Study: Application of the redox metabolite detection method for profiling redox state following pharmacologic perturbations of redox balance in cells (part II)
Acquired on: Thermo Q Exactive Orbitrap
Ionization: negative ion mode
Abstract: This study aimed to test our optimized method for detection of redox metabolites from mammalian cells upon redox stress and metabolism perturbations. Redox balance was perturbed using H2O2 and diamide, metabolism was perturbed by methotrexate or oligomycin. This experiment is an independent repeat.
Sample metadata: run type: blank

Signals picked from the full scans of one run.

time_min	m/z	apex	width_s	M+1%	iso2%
10.91	194.082	3.1e4	96	-	-
10.91	231.006	1.6e4	4	-	-
10.91	382.866	1.6e4	22	-	-
10.91	340.898	1.6e4	7	-	-
10.91	392.864	1.5e4	39	-	-
10.95	114.020	2.1e4	18	-	-
10.95	236.106	1.9e4	24	-	-
10.95	181.087	1.6e4	15	-	-
10.95	378.850	1.6e4	7	-	-
10.95	89.043	1.4e4	13	-	-
10.99	247.912	3.1e4	9	-	-
10.99	232.925	2.4e4	10	-	-
10.99	224.948	2.1e4	20	-	-
10.99	312.915	1.9e4	10	-	-
10.99	368.870	1.8e4	10	-	-
10.99	207.103	1.7e4	24	-	-
10.99	240.890	1.4e4	7	-	-
11.02	386.838	1.9e4	11	-	-
11.02	370.861	1.8e4	4	-	-
11.02	159.030	1.7e4	11	-	-
11.02	251.148	1.7e4	7	-	-
11.02	462.995	1.6e4	46	-	-
11.02	272.883	1.6e4	9	-	-
11.06	97.030	1.7e4	15	-	-
11.06	173.046	1.7e4	13	-	-
11.06	120.997	1.6e4	24	-	-
11.06	348.875	1.6e4	7	-	-
11.06	197.166	1.5e4	15	-	-
11.06	240.144	1.5e4	11	-	-
11.06	307.213	1.4e4	9	-	-
11.10	93.001	2.3e4	24	-	-
11.10	167.072	2.2e4	20	-	-
11.10	117.056	2.2e4	11	-	-
11.10	166.041	2.2e4	48	-	-
11.10	255.919	1.9e4	4	-	-
11.10	330.881	1.9e4	7	-	-
11.10	197.082	1.9e4	42	-	-
11.10	187.061	1.8e4	15	-	-
11.10	288.895	1.7e4	18	-	-
11.10	92.025	1.6e4	20	-	-
11.10	372.877	1.6e4	18	-	-
11.10	260.892	1.6e4	38	-	-
11.10	371.967	1.4e4	15	-	-
11.10	298.872	1.3e4	7	-	-
11.13	229.145	2.3e4	22	-	-
11.13	194.940	2.2e4	42	-	-
11.13	190.919	2.1e4	11	-	-
11.13	125.024	1.6e4	9	-	-
11.13	88.040	1.6e4	22	-	-
11.13	370.845	1.3e4	20	-	-
11.13	306.922	1.3e4	15	-	-
11.17	72.993	2.4e4	24	-	-
11.17	370.873	2.2e4	5	-	-
11.17	211.145	2.0e4	37	-	-
11.17	197.097	1.9e4	9	-	-
11.17	312.911	1.7e4	9	-	-
11.17	126.093	1.5e4	11	-	-
11.21	187.134	2.1e4	24	-	-
11.21	158.976	2.1e4	37	-	-
11.21	304.901	2.0e4	26	-	-
11.21	163.113	2.0e4	20	-	-
11.21	105.056	1.9e4	18	-	-
11.21	163.040	1.8e4	9	-	-
11.21	221.182	1.7e4	14	-	-
11.21	134.961	1.6e4	26	-	-
11.21	149.010	1.4e4	15	-	-
11.24	169.135	2.5e4	59	-	-
11.24	131.071	2.2e4	99	-	-
11.24	215.129	1.8e4	20	-	-
11.24	378.850	1.5e4	10	-	-
11.24	315.886	1.4e4	22	-	-
11.24	208.954	1.4e4	9	-	-
11.28	342.873	2.2e4	32	-	-
11.28	190.943	1.8e4	9	-	-
11.32	190.919	3.0e4	20	-	-
11.32	151.077	2.7e4	129	-	-
11.32	125.097	2.0e4	31	-	-
11.32	111.020	2.0e4	22	-	-
11.32	299.888	2.0e4	7	-	-
11.32	211.145	2.0e4	13	-	-
11.32	251.148	1.9e4	15	-	-
11.32	332.897	1.8e4	7	-	-
11.32	226.994	1.6e4	28	-	-
11.32	366.941	1.3e4	20	-	-
11.35	134.973	2.5e4	26	-	-
11.35	138.942	2.5e4	42	-	-
11.35	117.929	1.8e4	20	-	-
11.35	251.016	1.8e4	7	-	-
11.35	123.009	1.6e4	9	-	-
11.35	239.129	1.4e4	35	-	-
11.39	116.080	2.6e4	120	-	-
11.39	340.898	2.3e4	7	-	-
11.39	322.900	1.6e4	20	-	-
11.39	224.907	1.6e4	8	-	-
11.39	370.861	1.3e4	15	-	-
11.43	232.937	2.4e4	8	-	-
11.43	143.035	2.4e4	22	-	-
11.43	247.931	2.1e4	20	-	-
11.43	117.056	2.0e4	22	-	-
11.43	159.030	1.7e4	15	-	-
11.43	213.067	1.6e4	13	-	-
11.43	492.835	1.5e4	10	-	-
11.43	368.871	1.4e4	7	-	-
11.43	371.967	1.4e4	7	-	-
11.46	316.894	2.9e4	18	-	-
11.46	418.867	2.4e4	11	-	-
11.46	227.072	2.2e4	29	-	-
11.46	382.866	2.1e4	13	-	-
11.46	125.024	1.9e4	22	-	-
11.46	197.119	1.9e4	20	-	-
11.46	350.870	1.8e4	21	-	-
11.46	163.040	1.7e4	22	-	-
11.46	186.115	1.6e4	13	-	-
11.46	313.165	1.6e4	11	-	-
11.50	125.900	2.1e4	24	-	-
11.50	167.072	1.9e4	18	-	-
11.50	235.905	1.9e4	8	-	-
11.50	197.155	1.8e4	9	-	-
11.50	255.919	1.8e4	33	-	-
11.50	242.914	1.7e4	10	-	-
11.50	225.186	1.7e4	7	-	-
11.54	93.019	2.4e4	46	-	-
11.54	410.837	2.0e4	24	-	-
11.54	191.129	2.0e4	50	-	-
11.54	231.176	1.6e4	7	-	-
11.57	236.105	1.9e4	11	-	-
11.57	116.035	1.9e4	50	-	-
11.57	416.841	1.3e4	9	-	-
11.61	277.145	2.8e4	7	-	-
11.61	182.964	2.3e4	39	-	-
11.61	111.009	2.0e4	28	-	-
11.61	181.959	1.9e4	28	-	-
11.61	238.870	1.9e4	23	-	-
11.61	299.044	1.8e4	11	-	-
11.61	396.848	1.8e4	15	-	-
11.61	92.025	1.7e4	20	-	-
11.61	190.943	1.5e4	9	-	-
11.61	322.863	1.5e4	15	-	-
11.64	134.973	1.9e4	15	-	-
11.64	364.844	1.8e4	11	-	-
11.64	286.013	1.6e4	18	-	-
11.64	111.020	1.5e4	11	-	-
11.64	80.012	1.5e4	13	-	-
11.68	105.046	2.6e4	66	-	-
11.68	207.103	2.2e4	33	-	-
11.68	170.082	2.1e4	11	-	-
11.68	183.139	1.8e4	9	-	-
11.68	215.129	1.8e4	13	-	-
11.68	145.087	1.7e4	15	-	-
11.72	93.019	2.4e4	20	-	-
11.72	180.990	2.4e4	50	-	-
11.72	172.106	2.4e4	26	-	-
11.72	187.061	2.0e4	35	-	-
11.72	247.170	1.8e4	32	-	-
11.72	197.118	1.7e4	22	-	-
11.72	430.874	1.7e4	9	-	-
11.72	184.938	1.5e4	9	-	-
11.75	213.150	2.8e4	171	-	-
11.75	211.145	2.2e4	55	-	-
11.75	145.014	1.9e4	42	-	-
11.75	492.871	1.7e4	11	-	-
11.75	143.916	1.4e4	18	-	-
11.75	330.881	1.4e4	18	-	-
11.75	242.914	1.4e4	15	-	-
11.79	208.954	2.6e4	31	-	-
11.79	130.051	2.5e4	63	-	-
11.79	167.108	2.0e4	20	-	-
11.79	307.213	1.9e4	13	-	-
11.79	344.854	1.3e4	7	-	-
11.83	110.025	2.1e4	22	-	-
11.83	236.174	1.8e4	7	-	-
11.83	232.900	1.7e4	18	-	-
11.83	134.961	1.6e4	28	-	-
11.83	231.175	1.4e4	31	-	-
11.86	260.892	1.6e4	14	-	-
11.86	300.885	1.5e4	22	-	-
11.86	130.096	1.5e4	13	-	-
11.86	328.888	1.3e4	13	-	-
11.90	133.066	2.5e4	64	-	-
11.90	251.165	2.2e4	35	-	-
11.90	186.115	1.8e4	31	-	-
11.90	315.885	1.8e4	9	-	-
11.90	197.166	1.7e4	18	-	-
11.90	194.940	1.6e4	13	-	-
11.90	370.861	1.4e4	22	-	-
11.94	75.995	2.3e4	42	-	-
11.94	213.067	2.0e4	24	-	-
11.94	174.947	1.7e4	26	-	-
11.94	191.108	1.5e4	11	-	-
11.97	194.965	1.9e4	18	-	-
11.97	197.097	1.9e4	46	-	-
11.97	92.025	1.7e4	11	-	-
11.97	364.846	1.5e4	15	-	-
11.97	214.939	1.4e4	13	-	-
12.01	282.897	1.8e4	15	-	-
12.01	268.920	1.8e4	10	-	-
12.01	334.886	1.7e4	7	-	-
12.01	103.004	1.4e4	15	-	-
12.05	216.919	2.8e4	22	-	-
12.05	251.016	1.9e4	11	-	-
12.05	111.020	1.9e4	15	-	-
12.05	149.010	1.9e4	24	-	-
12.05	125.024	1.8e4	31	-	-
12.05	181.087	1.7e4	24	-	-
12.05	300.876	1.6e4	16	-	-
12.05	243.160	1.5e4	19	-	-
12.08	152.918	3.1e4	15	-	-
12.08	192.910	3.1e4	37	-	-
12.08	168.050	2.6e4	13	-	-
12.08	258.882	2.4e4	22	-	-
12.08	145.087	2.4e4	15	-	-
12.08	242.904	2.3e4	25	-	-
12.08	149.061	2.2e4	99	-	-
12.08	312.894	2.1e4	27	-	-
12.08	163.040	2.0e4	13	-	-
12.08	296.883	2.0e4	22	-	-
12.08	278.881	1.9e4	7	-	-
12.08	234.872	1.9e4	7	-	-
12.08	209.031	1.7e4	13	-	-
12.08	181.959	1.7e4	15	-	-
12.08	126.092	1.7e4	20	-	-
12.08	332.897	1.6e4	20	-	-
12.12	264.899	3.1e4	21	-	-
12.12	176.933	3.0e4	18	-	-
12.12	260.883	2.6e4	14	-	-
12.12	156.940	2.6e4	15	-	-
12.12	238.901	2.4e4	13	-	-
12.12	234.917	2.4e4	9	-	-
12.12	166.041	2.3e4	50	-	-
12.12	110.025	2.2e4	22	-	-
12.12	172.106	1.7e4	11	-	-
12.12	225.186	1.6e4	10	-	-
12.12	276.914	1.6e4	7	-	-
12.12	462.995	1.5e4	13	-	-
12.16	195.906	2.7e4	42	-	-
12.16	105.056	2.1e4	50	-	-
12.16	168.030	1.8e4	33	-	-
12.16	354.892	1.6e4	7	-	-
12.16	258.948	1.6e4	24	-	-
12.16	324.854	1.5e4	19	-	-
12.16	239.202	1.5e4	9	-	-
12.16	254.866	1.4e4	5	-	-
12.19	135.030	2.3e4	72	-	-
12.19	312.910	1.6e4	21	-	-
12.19	239.129	1.5e4	16	-	-
12.19	247.931	1.3e4	9	-	-
12.23	182.956	1.9e4	11	-	-
12.23	141.966	1.8e4	9	-	-
12.23	306.922	1.7e4	9	-	-
12.27	346.846	2.5e4	24	-	-
12.27	169.135	2.3e4	44	-	-
12.27	75.995	2.1e4	15	-	-
12.27	154.948	2.1e4	9	-	-
12.27	370.862	1.8e4	12	-	-
12.27	426.968	1.7e4	11	-	-
12.27	201.077	1.7e4	9	-	-
12.27	356.858	1.6e4	23	-	-
12.27	254.875	1.4e4	7	-	-
12.30	112.999	2.2e4	61	-	-
12.30	251.016	1.8e4	12	-	-
12.30	302.906	1.8e4	12	-	-
12.30	190.919	1.5e4	15	-	-
12.30	362.855	1.5e4	4	-	-
12.30	134.973	1.5e4	13	-	-
12.30	88.040	1.5e4	15	-	-
12.34	85.004	3.0e4	158	-	-
12.34	114.020	2.1e4	72	-	-
12.34	116.035	1.8e4	11	-	-
12.34	207.103	1.7e4	11	-	-
12.34	213.067	1.6e4	15	-	-
12.34	410.837	1.6e4	11	-	-
12.37	238.109	2.8e4	6	-	-
12.37	492.871	2.4e4	15	-	-
12.37	296.883	2.2e4	14	-	-
12.37	103.004	1.9e4	13	-	-
12.37	172.106	1.8e4	13	-	-
12.37	190.943	1.8e4	20	-	-
12.37	96.009	1.4e4	37	-	-
12.37	272.883	1.4e4	11	-	-
12.41	212.951	2.1e4	79	-	-
12.41	314.899	1.9e4	9	-	-
12.41	278.881	1.8e4	15	-	-
12.41	231.006	1.6e4	5	-	-
12.41	181.959	1.6e4	11	-	-
12.41	158.976	1.6e4	9	-	-
12.41	164.035	1.6e4	11	-	-
12.45	107.934	3.2e4	333	-	-
12.45	152.918	2.3e4	13	-	-
12.45	350.870	2.2e4	7	-	-
12.45	237.871	1.9e4	12	-	-
12.45	255.919	1.7e4	13	-	-
12.45	125.025	1.6e4	18	-	-
12.45	396.848	1.6e4	9	-	-
12.45	412.851	1.6e4	13	-	-
12.45	462.994	1.5e4	13	-	-
12.45	305.994	1.5e4	8	-	-
12.45	167.072	1.4e4	13	-	-
12.48	278.890	2.4e4	10	-	-
12.48	163.077	2.2e4	134	-	-
12.48	197.119	2.0e4	31	-	-
12.48	258.948	1.8e4	20	-	-
12.48	117.056	1.7e4	9	-	-
12.48	227.129	1.7e4	11	-	-
12.48	298.157	1.7e4	7	-	-
12.48	306.922	1.7e4	7	-	-
12.48	290.029	1.6e4	15	-	-
12.48	180.952	1.5e4	11	-	-
12.52	125.061	2.5e4	22	-	-
12.52	74.033	2.0e4	15	-	-
12.52	75.995	1.8e4	9	-	-
12.52	307.996	1.4e4	9	-	-
12.56	146.966	2.4e4	46	-	-
12.56	154.948	2.3e4	24	-	-
12.56	221.082	2.2e4	10	-	-
12.56	172.106	2.1e4	15	-	-
12.56	434.844	2.0e4	7	-	-
12.56	294.868	1.6e4	24	-	-
12.56	154.015	1.4e4	13	-	-
12.56	92.026	1.3e4	11	-	-
12.59	196.929	2.0e4	11	-	-
12.59	190.943	1.9e4	9	-	-
12.59	197.082	1.7e4	11	-	-
12.59	111.020	1.7e4	9	-	-
12.59	322.899	1.4e4	13	-	-
12.59	116.940	1.3e4	9	-	-
12.63	93.019	2.3e4	39	-	-
12.63	336.881	1.9e4	28	-	-
12.63	342.873	1.6e4	12	-	-
12.63	214.939	1.6e4	11	-	-
12.63	214.934	1.5e4	28	-	-
12.63	242.914	1.4e4	35	-	-
12.63	240.144	1.3e4	7	-	-
12.67	256.915	2.4e4	37	-	-
12.67	186.115	2.1e4	31	-	-
12.67	187.061	1.9e4	39	-	-
12.67	354.891	1.4e4	28	-	-
12.69	279.233	2.5e4	4	-	-
12.70	173.046	1.6e4	11	-	-
12.70	227.166	1.6e4	10	-	-
12.70	316.850	1.6e4	20	-	-
12.70	221.182	1.6e4	25	-	-
12.70	170.082	1.5e4	31	-	-
12.70	272.019	1.5e4	9	-	-
12.70	350.870	1.3e4	7	-	-
12.74	105.056	2.5e4	18	-	-
12.74	93.001	1.8e4	50	-	-
12.74	248.928	1.5e4	4	-	-
12.74	370.873	1.4e4	13	-	-
12.74	238.889	1.4e4	11	-	-
12.76	300.885	2.1e4	13	-	-
12.78	99.045	2.9e4	385	-	-
12.78	251.149	2.1e4	9	-	-
12.78	197.118	2.0e4	11	-	-
12.78	329.925	1.9e4	31	-	-
12.78	240.890	1.7e4	13	-	-
12.78	110.025	1.7e4	28	-	-
12.78	410.836	1.6e4	9	-	-
12.78	238.898	1.3e4	7	-	-
12.78	237.150	1.3e4	9	-	-
12.78	344.853	1.3e4	9	-	-
12.81	227.072	2.4e4	28	-	-
12.81	133.066	2.3e4	44	-	-
12.81	294.868	2.0e4	15	-	-
12.81	180.952	1.7e4	13	-	-
12.81	366.941	1.7e4	9	-	-
12.81	225.186	1.5e4	7	-	-
12.81	314.899	1.4e4	18	-	-
12.81	330.923	1.4e4	22	-	-
12.85	130.051	2.3e4	18	-	-
12.85	145.087	2.1e4	22	-	-
12.85	238.949	2.0e4	10	-	-
12.85	215.129	1.6e4	13	-	-
12.85	163.113	1.5e4	15	-	-
12.89	306.922	2.0e4	11	-	-
12.89	338.870	1.9e4	7	-	-
12.89	116.035	1.8e4	9	-	-
12.89	93.019	1.8e4	11	-	-
12.89	330.880	1.4e4	7	-	-
12.89	332.910	1.3e4	7	-	-
12.89	290.029	1.3e4	9	-	-
12.92	168.050	2.7e4	66	-	-
12.92	105.046	2.5e4	72	-	-
12.92	191.129	2.5e4	53	-	-
12.92	310.878	2.2e4	5	-	-
12.92	125.097	2.0e4	33	-	-
12.92	298.047	1.9e4	39	-	-
12.92	111.009	1.8e4	20	-	-
12.92	182.956	1.7e4	13	-	-
12.92	418.830	1.6e4	6	-	-
12.96	238.898	1.6e4	9	-	-
12.96	386.838	1.5e4	7	-	-
12.96	458.814	1.3e4	4	-	-
12.98	231.176	1.3e4	7	-	-
13.00	208.954	2.7e4	48	-	-
13.00	382.866	2.5e4	7	-	-
13.00	214.939	2.0e4	24	-	-
13.00	173.046	2.0e4	20	-	-
13.00	125.024	1.8e4	11	-	-
13.00	416.835	1.7e4	33	-	-
13.00	236.922	1.6e4	10	-	-
